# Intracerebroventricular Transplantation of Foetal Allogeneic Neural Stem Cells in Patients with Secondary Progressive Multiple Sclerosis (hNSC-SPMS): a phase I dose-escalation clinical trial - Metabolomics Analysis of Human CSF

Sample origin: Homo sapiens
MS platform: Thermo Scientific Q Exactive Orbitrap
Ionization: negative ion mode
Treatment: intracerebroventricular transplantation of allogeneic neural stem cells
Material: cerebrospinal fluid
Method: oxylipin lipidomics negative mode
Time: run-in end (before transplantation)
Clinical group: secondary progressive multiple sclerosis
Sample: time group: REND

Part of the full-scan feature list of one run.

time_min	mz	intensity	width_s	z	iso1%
1.86	203.0935	1.0e5	66	-	-
1.86	144.0558	7.5e4	66	-	-
1.86	202.0730	4.0e4	25	-	-
1.86	232.1203	3.4e4	28	-	-
1.87	215.0930	7.3e4	86	-	-
1.87	165.0774	4.2e4	35	-	-
1.87	158.0716	3.1e4	38	-	-
1.87	204.0888	2.9e4	25	-	-
1.88	149.9360	1.0e5	85	-	-
1.88	165.0186	4.9e4	37	-	-
1.88	204.1139	4.8e4	67	-	-
1.88	172.0622	4.4e4	25	-	-
1.88	256.1207	3.0e4	21	-	-
1.88	197.0817	2.9e4	37	-	-
1.88	200.0936	2.9e4	27	-	-
1.88	112.9980	2.7e4	113	-	-
1.88	129.0448	2.5e4	26	-	-
1.88	121.0589	2.5e4	20	-	-
1.88	260.1157	2.4e4	5	-	-
1.88	122.0237	2.2e4	6	-	-
1.88	270.1364	2.2e4	3	-	-
1.88	164.0822	1.9e5	68	-	-
1.88	259.1200	3.8e4	68	-	-
1.88	142.0401	3.6e4	35	-	-
1.88	135.0666	3.1e4	25	-	-
1.88	261.9145	3.0e4	43	-	-
1.88	218.1045	2.6e4	29	-	-
1.89	132.0557	2.3e5	66	-	-
1.89	217.1093	1.1e5	62	-	-
1.89	224.0315	5.7e4	11	-	-
1.89	134.0462	4.3e4	152	-	-
1.89	179.0931	4.1e4	65	-	-
1.89	216.8535	3.8e4	69	-	-
1.89	140.0582	2.9e4	66	-	-
1.89	122.0713	2.6e4	34	-	-
1.89	108.0555	2.5e4	27	-	-
1.89	255.0877	2.3e4	2	-	-
1.89	191.0934	1.1e5	65	-	-
1.89	105.0446	7.3e4	72	-	-
1.89	202.0983	5.9e4	63	-	-
1.89	176.0922	5.2e4	63	-	-
1.89	179.1013	4.6e4	63	-	-
1.89	194.9733	4.1e4	67	-	-
1.89	231.1248	3.9e4	80	-	-
1.89	198.0781	3.6e4	24	-	-
1.89	244.1205	3.5e4	38	-	-
1.89	207.1248	2.3e4	6	-	-
1.90	205.1092	9.6e4	62	-	-
1.90	132.9224	6.4e4	79	-	-
1.90	118.9316	2.4e4	38	-	-
1.91	326.9036	2.2e4	66	-	-
1.92	117.9275	2.5e5	140	-	-
1.92	146.9225	8.7e4	9	-	-
1.92	219.1250	4.0e4	62	-	-
1.93	114.9329	7.8e4	118	-	-
1.93	243.0183	5.8e4	4	-	-
1.93	154.0977	4.5e4	65	-	-
1.93	263.1517	2.2e4	8	-	-
1.94	157.0862	2.3e5	9	1	10
1.94	200.1288	7.7e4	5	-	-
1.94	225.0739	4.1e4	6	-	-
1.95	261.1351	7.6e4	6	-	-
1.96	131.0354	6.3e4	3	-	-
1.96	141.0547	2.8e4	93	-	-
1.97	335.9610	2.4e4	23	-	-
1.97	146.9224	7.3e4	4	-	-
1.98	136.8935	3.6e4	83	-	-
1.98	190.9494	2.6e4	32	-	-
2.01	273.0985	4.0e4	23	-	-
2.01	226.9972	3.3e4	75	-	-
2.01	148.9178	3.3e4	136	-	-
2.02	345.1560	5.5e4	4	-	-
2.02	155.1069	3.3e4	20	-	-
2.02	327.9744	3.2e4	50	-	-
2.04	146.9225	7.7e4	6	-	-
2.04	178.9933	2.3e4	12	-	-
2.04	186.8651	2.2e4	6	-	-
2.06	219.8453	2.4e4	24	-	-
2.06	209.1292	2.3e4	24	-	-
2.06	343.1402	3.6e4	10	-	-
2.07	297.1346	4.1e4	12	-	-
2.07	157.0974	3.5e4	93	-	-
2.07	176.9617	2.3e4	11	-	-
2.08	256.1557	2.8e4	4	-	-
2.10	276.0782	2.8e4	2	-	-
2.10	224.0929	2.3e4	21	-	-
2.10	186.1130	3.6e4	6	-	-
2.12	249.9783	2.1e5	9	-	-
2.12	209.0791	1.2e5	4	-	-
2.12	125.0961	6.1e4	5	-	-
2.12	543.2818	2.5e4	2	-	-
2.12	245.9833	2.3e4	10	-	-
2.12	144.9225	4.3e4	102	-	-
2.12	221.9831	2.7e4	8	-	-
2.12	236.9122	2.3e4	16	-	-
2.12	239.9494	2.3e4	7	-	-
2.14	155.0705	3.4e4	83	-	-
2.14	360.2398	2.8e4	3	-	-
2.14	204.9662	2.4e4	86	-	-
2.14	322.0000	5.1e4	6	-	-
2.14	258.1714	4.0e4	3	-	-
2.14	249.0322	3.2e4	2	-	-
2.14	356.9877	3.2e4	5	-	-
2.14	232.9757	2.2e4	67	-	-
2.15	307.9844	2.5e5	5	-	-
2.15	291.9032	1.2e5	4	-	-
2.15	359.9463	8.7e4	6	-	-
2.15	377.9510	3.2e4	5	-	-
2.15	221.9749	2.8e4	4	-	-
2.15	285.9427	2.2e4	10	-	-
2.15	382.0056	1.8e5	3	1	23
2.15	451.9885	1.6e5	3	1	27
2.15	301.9318	1.2e5	6	-	-
2.15	242.9435	6.5e4	94	-	-
2.15	307.9688	6.0e4	6	-	-
2.15	278.9945	5.9e4	4	-	-
2.15	227.0925	5.9e4	20	-	-
2.15	308.9307	5.3e4	3	-	-
2.15	375.0535	5.2e4	3	-	-
2.15	241.1810	5.0e4	148	-	-
2.15	267.9642	4.6e4	3	-	-
2.15	496.0146	4.3e4	3	-	-
2.15	345.9587	3.8e4	5	-	-
2.15	308.9930	3.7e4	4	-	-
2.15	315.9200	3.2e4	4	-	-
2.15	381.0265	3.1e4	4	-	-
2.15	246.9668	3.0e4	3	-	-
2.15	427.9901	2.7e4	3	-	-
2.15	326.9258	2.5e4	3	-	-
2.15	463.8989	2.3e4	3	-	-
2.15	351.9147	2.2e4	4	-	-
2.15	313.1297	2.2e4	14	-	-
2.16	255.0108	2.7e5	4	-	-
2.16	220.9756	2.7e5	4	-	-
2.16	211.0460	2.3e5	3	-	-
2.16	431.9616	2.2e5	4	1	19
2.16	281.0102	2.1e5	4	-	-
2.16	254.9370	1.9e5	5	-	-
2.16	289.9061	1.7e5	5	-	-
2.16	307.9481	1.5e5	5	-	-
2.16	419.9777	1.4e5	3	1	26
2.16	167.0369	1.4e5	35	-	-
2.16	253.0152	1.0e5	4	-	-
2.16	310.9315	9.9e4	4	-	-
2.16	243.1239	8.4e4	12	-	-
2.16	265.9653	7.8e4	4	-	-
2.16	227.0157	7.7e4	3	-	-
2.16	355.0475	7.4e4	3	-	-
2.16	256.9339	7.1e4	4	-	-
2.16	349.9174	6.4e4	5	-	-
2.16	247.9630	6.3e4	13	-	-
2.16	307.9325	5.1e4	3	-	-
2.16	266.9627	5.0e4	3	-	-
2.16	441.9596	4.7e4	3	-	-
2.16	304.9328	4.5e4	3	-	-
2.16	499.9497	4.3e4	4	-	-
2.16	127.0390	4.1e4	83	-	-
2.16	169.0863	4.0e4	73	-	-
2.16	279.0309	4.0e4	5	-	-
2.16	221.0818	4.0e4	3	-	-
2.16	300.9343	3.5e4	5	-	-
2.16	315.9295	3.5e4	5	-	-
2.16	253.9737	3.3e4	5	-	-
2.16	335.8888	3.3e4	5	-	-
2.16	175.9588	3.2e4	95	-	-
2.16	306.9311	3.1e4	2	-	-
2.16	305.9691	2.8e4	2	-	-
2.16	324.9250	2.7e4	5	-	-
2.16	272.9739	2.4e4	3	-	-
2.16	229.0114	2.3e4	5	-	-
2.16	412.8966	2.3e4	2	-	-
2.16	167.0706	2.2e4	25	-	-
2.16	357.1559	2.1e4	6	-	-
2.17	299.9349	3.0e5	5	-	-
2.17	143.0704	9.5e4	151	-	-
2.17	146.9224	8.6e4	14	-	-
2.17	407.9845	6.4e4	4	-	-
2.17	262.9703	4.3e4	4	-	-
2.17	137.0234	3.5e4	62	-	-
2.17	156.9984	3.5e4	94	-	-
2.17	271.1192	3.3e4	34	-	-
2.17	223.9739	3.3e4	4	-	-
2.17	168.9886	3.2e4	19	-	-
2.17	312.9344	3.0e4	2	-	-
2.17	293.9687	2.9e4	5	-	-
2.17	680.0780	2.4e4	3	-	-
2.17	598.0080	2.4e4	18	-	-
2.17	256.1557	2.4e4	3	-	-
2.17	236.9706	2.3e4	4	-	-
2.17	277.0019	2.3e4	2	-	-
2.17	355.9876	1.4e5	6	-	-
2.17	281.9687	1.1e5	7	-	-
2.17	541.2660	8.2e4	3	1	33
2.17	375.1665	3.6e4	4	-	-
2.18	311.9605	7.0e4	6	-	-
2.18	199.0972	5.8e4	50	-	-
2.18	265.9741	2.9e4	5	-	-
2.18	308.9839	2.6e4	5	-	-
2.18	315.1454	2.5e4	23	-	-
2.18	283.9647	2.5e4	3	-	-
